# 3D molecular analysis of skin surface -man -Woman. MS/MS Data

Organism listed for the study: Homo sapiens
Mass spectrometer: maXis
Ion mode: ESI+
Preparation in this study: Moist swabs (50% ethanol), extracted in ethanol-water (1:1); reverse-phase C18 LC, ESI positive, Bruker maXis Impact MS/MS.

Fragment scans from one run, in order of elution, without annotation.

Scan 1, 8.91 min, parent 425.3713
132.987 100
141.009 86
176.153 88
218.922 68
264.179 65
273.026 91
287.134 75
287.910 75
330.848 74
341.728 82
357.145 91
360.208 70
385.982 72
387.187 67
403.194 68
406.003 67
423.172 67
423.234 67

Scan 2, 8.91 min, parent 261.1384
103.883 79
178.001 61
190.897 71
201.072 55
208.147 100
219.140 86
256.723 68
257.828 61
259.089 71
259.110 73

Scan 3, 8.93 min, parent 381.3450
127.036 78
135.002 50
158.963 100
166.889 68
216.995 56
226.949 81
242.931 80
243.049 59
269.958 93
270.867 87
292.956 57
311.913 54
315.002 57
316.101 68
335.920 59
343.050 65
344.230 78
364.169 50

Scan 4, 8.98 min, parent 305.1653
152.102 100
220.066 70
247.840 82
261.772 89
265.987 33
268.267 65
284.789 65
299.197 58
302.978 51
303.085 68
303.113 61
303.151 61

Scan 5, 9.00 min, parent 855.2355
200.953 10
207.026 10
226.950 14
228.820 12
270.970 15
270.990 10
364.887 11
393.328 15
498.899 23
539.393 33
540.390 14
650.826 10
763.932 10
847.116 12
851.693 84
852.699 100
853.575 15
853.706 23

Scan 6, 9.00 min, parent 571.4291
185.135 45
214.155 36
272.199 52
272.696 38
290.295 33
313.038 31
401.942 39
402.271 33
432.862 38
446.816 44
500.874 32
505.870 34
540.019 32
545.386 45
569.266 32
569.315 100
569.451 34
569.898 38

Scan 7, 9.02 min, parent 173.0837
98.960 72
125.133 100
140.974 87

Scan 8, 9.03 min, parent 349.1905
101.897 100
105.136 35
140.913 76
142.898 72
160.135 70
218.178 54
236.939 48
280.024 67
291.150 67
306.911 69
347.109 74
347.164 100

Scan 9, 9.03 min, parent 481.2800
209.044 84
275.917 71
290.268 53
354.948 88
364.895 59
365.138 88
369.784 67
413.263 92
415.289 55
417.319 82
438.811 90
439.148 51
442.331 100
445.795 80
446.795 65
453.736 76
478.164 57
479.340 73

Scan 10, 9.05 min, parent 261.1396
146.099 8
153.187 24
186.127 58
192.937 37
219.063 46
243.890 45
259.080 51
259.113 100

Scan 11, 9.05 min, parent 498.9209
158.963 21
182.924 16
212.893 15
226.245 16
226.952 100
256.963 14
294.946 17
298.816 19
319.137 19
344.057 20
362.846 16
375.102 14
433.239 20
458.935 17
483.400 17
496.161 17
496.347 22
497.279 18

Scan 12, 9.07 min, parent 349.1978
207.210 57
237.154 39
238.901 57
263.947 60
266.926 46
282.965 53
300.914 69
304.914 35
310.127 54
311.270 43
317.075 35
344.120 29
347.090 46
347.120 19
347.146 100
347.205 47
347.316 15

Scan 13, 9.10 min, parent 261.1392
95.056 98
164.076 66
170.791 87
191.059 94
243.874 77
259.076 85
259.130 100
259.197 47

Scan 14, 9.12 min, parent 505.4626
186.883 66
202.995 83
213.221 68
254.757 63
270.969 61
283.049 71
304.969 59
313.303 100
320.863 64
321.876 63
363.213 81
372.909 73
388.839 69
401.872 73
430.774 76
466.162 68
468.274 71
474.785 66

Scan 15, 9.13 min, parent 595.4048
235.075 41
241.228 44
252.871 100
256.972 49
265.964 47
381.087 46
416.312 47
430.910 41
454.848 44
466.141 43
509.272 46
525.278 46
525.315 50
547.764 43
579.682 41
592.926 54
593.164 49
593.731 48

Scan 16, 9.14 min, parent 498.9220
114.056 30
158.967 22
177.120 19
226.951 100
256.962 19
298.035 22
305.716 31
319.144 34
360.869 23
360.899 19
362.928 25
363.914 22
430.914 47
456.312 19
467.310 20
496.349 23
496.826 20
497.231 28

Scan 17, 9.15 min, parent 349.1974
215.050 100
279.851 100
292.884 64
294.204 14
330.247 84
347.131 82
347.162 66

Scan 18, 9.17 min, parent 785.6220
158.964 53
217.119 64
219.098 55
270.977 68
299.999 59
334.943 52
346.008 55
362.970 58
406.961 58
430.919 100
441.360 84
646.846 53
648.852 59
712.786 56
737.162 64
738.383 59
782.180 73
783.185 96

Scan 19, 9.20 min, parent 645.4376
135.005 23
226.962 28
265.973 27
344.999 26
445.505 23
574.858 22
600.805 24
601.664 25
608.772 28
611.422 100
611.539 23
611.924 74
612.425 50
613.443 37
625.085 23
637.775 24
643.733 26
645.436 38

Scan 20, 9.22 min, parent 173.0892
114.155 55
121.088 82
131.051 100
133.074 61
146.092 50
171.074 64

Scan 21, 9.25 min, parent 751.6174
226.950 100
242.927 48
260.955 49
311.926 71
340.185 49
367.110 48
372.140 48
430.923 61
543.937 51
566.890 56
578.767 49
643.723 58
669.799 54
705.935 79
711.948 52
749.117 65
749.511 75
749.637 87

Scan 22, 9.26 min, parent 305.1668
146.838 27
167.005 43
185.021 48
191.098 43
202.972 25
204.790 33
231.089 46
282.818 41
299.968 53
303.121 48
303.146 100

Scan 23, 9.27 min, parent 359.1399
122.012 47
226.950 100
228.904 42
254.950 29
267.270 45
288.927 24
289.926 31
290.166 35
304.111 29
338.345 48
339.928 38
357.152 55
357.283 39
357.441 11

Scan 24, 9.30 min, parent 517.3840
158.966 46
243.939 41
244.925 50
265.954 35
281.197 46
312.988 32
315.010 96
350.914 38
351.179 45
379.909 79
382.016 35
448.095 40
449.073 41
451.932 40
468.976 40
493.827 34
514.968 43
515.363 100

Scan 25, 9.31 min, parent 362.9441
158.966 33
226.954 100
226.985 11
227.945 8
228.997 7
252.874 7
253.073 7
256.127 9
258.061 7
293.951 12
294.944 8
305.153 9
327.274 18
360.136 9
361.115 9
361.150 17
361.232 8
361.364 10

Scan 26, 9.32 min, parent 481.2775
95.048 87
132.994 100
134.998 100
147.075 72
158.961 89
171.061 51
206.929 91
263.866 72
270.972 58
292.234 62
343.916 60
439.126 62
441.323 51
441.653 70
453.299 68
466.218 53
478.173 51
479.248 66

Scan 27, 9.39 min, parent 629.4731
115.112 36
135.005 39
173.155 61
174.159 37
226.982 50
243.173 40
288.934 34
289.242 34
301.718 74
316.225 37
422.901 37
478.826 35
492.895 40
608.045 37
610.393 37
626.832 38
627.373 48
627.491 100

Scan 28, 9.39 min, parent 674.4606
160.077 40
168.893 34
200.037 29
226.955 31
264.962 30
437.232 28
542.927 46
640.452 100
640.946 84
641.441 43
642.436 33
648.801 36
670.515 34
671.395 40
671.530 40
672.118 35
672.385 50
672.443 28

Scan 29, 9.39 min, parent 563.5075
99.114 34
151.034 28
171.069 34
197.239 30
226.955 49
233.187 28
255.271 31
270.995 28
294.949 47
362.929 100
379.907 32
427.139 26
430.911 27
432.874 28
457.422 32
497.376 39
561.332 32
561.406 59

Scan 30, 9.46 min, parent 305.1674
145.117 100
152.016 36
181.176 15
232.886 72
303.105 100
303.143 59

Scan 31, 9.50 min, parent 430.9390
135.002 8
158.963 8
181.082 6
186.961 10
218.927 8
226.953 100
275.930 7
294.944 7
362.925 21
388.267 8
410.436 10
416.266 8
427.372 7
428.278 7
428.405 8
429.271 15
429.320 8
429.370 10

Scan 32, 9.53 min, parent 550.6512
142.943 45
203.232 45
211.088 34
220.059 35
226.951 100
271.004 42
299.341 43
309.351 40
315.011 39
481.262 97
498.906 38
505.980 43
508.875 36
511.292 36
543.356 35
547.342 36
547.901 36
548.311 48

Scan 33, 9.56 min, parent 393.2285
158.965 44
167.038 65
220.132 52
226.952 100
242.982 73
254.280 28
257.932 45
259.917 35
263.170 85
317.212 58
324.909 59
324.999 61
341.800 63
362.184 58
371.172 38
391.189 35

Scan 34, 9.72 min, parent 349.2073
129.988 57
145.049 10
160.086 60
162.956 33
182.082 10
218.171 67
227.953 10
241.094 47
246.138 100
247.178 52
276.025 68
305.055 68
307.126 62
307.307 25
331.255 63
346.273 55
347.155 57
347.181 43

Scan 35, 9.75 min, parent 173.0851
84.084 100
146.098 71
158.095 69
159.091 74
165.826 78
170.112 80
171.165 58

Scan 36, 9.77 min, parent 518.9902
122.101 44
158.966 49
182.891 34
184.885 31
226.954 66
243.942 36
266.203 31
270.970 41
311.929 35
369.235 31
381.308 37
381.913 31
430.913 34
450.977 36
515.783 52
516.366 39
517.255 36
517.373 100

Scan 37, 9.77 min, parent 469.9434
158.958 34
226.951 40
265.973 48
294.947 73
298.924 28
331.085 34
333.949 100
336.940 34
401.941 34
402.956 42
403.212 51
405.172 36
429.031 38
429.316 26
437.280 45
463.440 36
467.377 51
468.298 65

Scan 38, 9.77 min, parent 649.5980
129.988 33
226.951 62
242.927 40
243.946 34
258.111 33
308.211 48
310.100 37
310.973 49
367.764 35
448.106 35
518.009 36
579.914 35
580.925 36
581.294 36
624.754 40
647.445 100
647.548 37
647.912 43

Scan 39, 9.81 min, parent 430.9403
109.078 12
226.952 100
227.954 13
228.951 9
246.896 10
290.181 13
293.987 10
294.934 9
298.961 10
362.919 10
365.124 11
367.409 11
376.117 10
394.903 11
416.341 14
428.445 9
429.236 11
429.324 33

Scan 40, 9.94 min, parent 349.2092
218.170 46
220.933 100
347.162 43

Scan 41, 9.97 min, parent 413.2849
146.946 35
158.965 31
161.006 32
200.194 38
245.009 25
283.268 32
327.226 38
367.406 30
373.180 28
394.070 41
396.420 44
410.218 31
411.113 45
411.189 31
411.306 50
411.335 43
411.480 28
413.287 100

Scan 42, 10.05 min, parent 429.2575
114.896 100
142.090 58
219.029 58
223.026 59
267.090 53
311.289 54
314.329 55
324.325 56
343.070 63
347.143 71
372.173 68
373.113 51
386.182 73
387.138 97
388.403 54
391.188 55
415.250 88
427.322 53

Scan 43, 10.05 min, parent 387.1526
129.053 25
166.950 26
196.133 35
199.873 27
203.933 25
205.881 26
207.971 24
255.028 28
293.799 26
318.296 25
324.325 100
349.275 23
367.813 33
372.238 24
385.179 42
385.239 37
385.296 65
385.384 47
